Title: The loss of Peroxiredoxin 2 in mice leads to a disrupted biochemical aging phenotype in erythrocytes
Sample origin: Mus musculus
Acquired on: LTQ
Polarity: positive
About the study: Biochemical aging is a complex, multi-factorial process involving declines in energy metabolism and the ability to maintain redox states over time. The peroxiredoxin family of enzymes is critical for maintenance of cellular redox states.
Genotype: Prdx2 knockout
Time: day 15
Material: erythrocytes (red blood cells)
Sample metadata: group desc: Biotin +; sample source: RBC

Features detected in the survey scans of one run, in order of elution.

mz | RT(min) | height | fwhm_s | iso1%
485.4 | 5.86 | 8.0e3 | 2 | -
892.3 | 5.86 | 7.2e3 | 4 | -
744.3 | 5.87 | 5.9e4 | 4 | 56
166.1 | 5.87 | 3.6e4 | 10 | -
867.4 | 5.87 | 3.2e4 | 3 | -
882.7 | 5.87 | 3.1e4 | 2 | 45
601.6 | 5.87 | 2.6e4 | 3 | -
427.3 | 5.87 | 2.5e4 | 3 | -
675.3 | 5.87 | 2.4e4 | 3 | -
566.2 | 5.87 | 2.2e4 | 4 | -
818.3 | 5.87 | 2.0e4 | 4 | -
177.1 | 5.87 | 1.6e4 | 17 | -
363.2 | 5.87 | 1.5e4 | 6 | -
470.1 | 5.87 | 1.5e4 | 5 | -
612.1 | 5.87 | 1.2e4 | 4 | 52
515.4 | 5.87 | 1.1e4 | 4 | -
491.3 | 5.87 | 1.1e4 | 2 | -
257.2 | 5.87 | 1.0e4 | 4 | -
146.2 | 5.87 | 1.0e4 | 4 | -
334.3 | 5.87 | 9.6e3 | 7 | -
697.6 | 5.87 | 9.5e3 | 3 | -
443.5 | 5.87 | 7.9e3 | 6 | -
514.3 | 5.87 | 7.6e3 | 4 | -
673.9 | 5.87 | 6.4e3 | 3 | -
676.4 | 5.87 | 2.3e4 | 2 | -
860.4 | 5.87 | 2.2e4 | 4 | -
557.6 | 5.87 | 2.1e4 | 1 | 33
425.5 | 5.87 | 2.1e4 | 2 | -
377.2 | 5.87 | 2.0e4 | 5 | -
466.2 | 5.87 | 1.9e4 | 2 | -
471.5 | 5.87 | 1.5e4 | 2 | -
482.3 | 5.87 | 1.3e4 | 6 | -
242.2 | 5.87 | 1.2e4 | 10 | -
718.3 | 5.87 | 1.2e4 | 2 | -
626.2 | 5.87 | 1.2e4 | 2 | -
219.1 | 5.87 | 1.1e4 | 10 | -
236.1 | 5.87 | 1.1e4 | 7 | -
194.2 | 5.87 | 1.1e4 | 9 | -
267.3 | 5.87 | 9.7e3 | 5 | -
582.2 | 5.87 | 9.2e3 | 3 | -
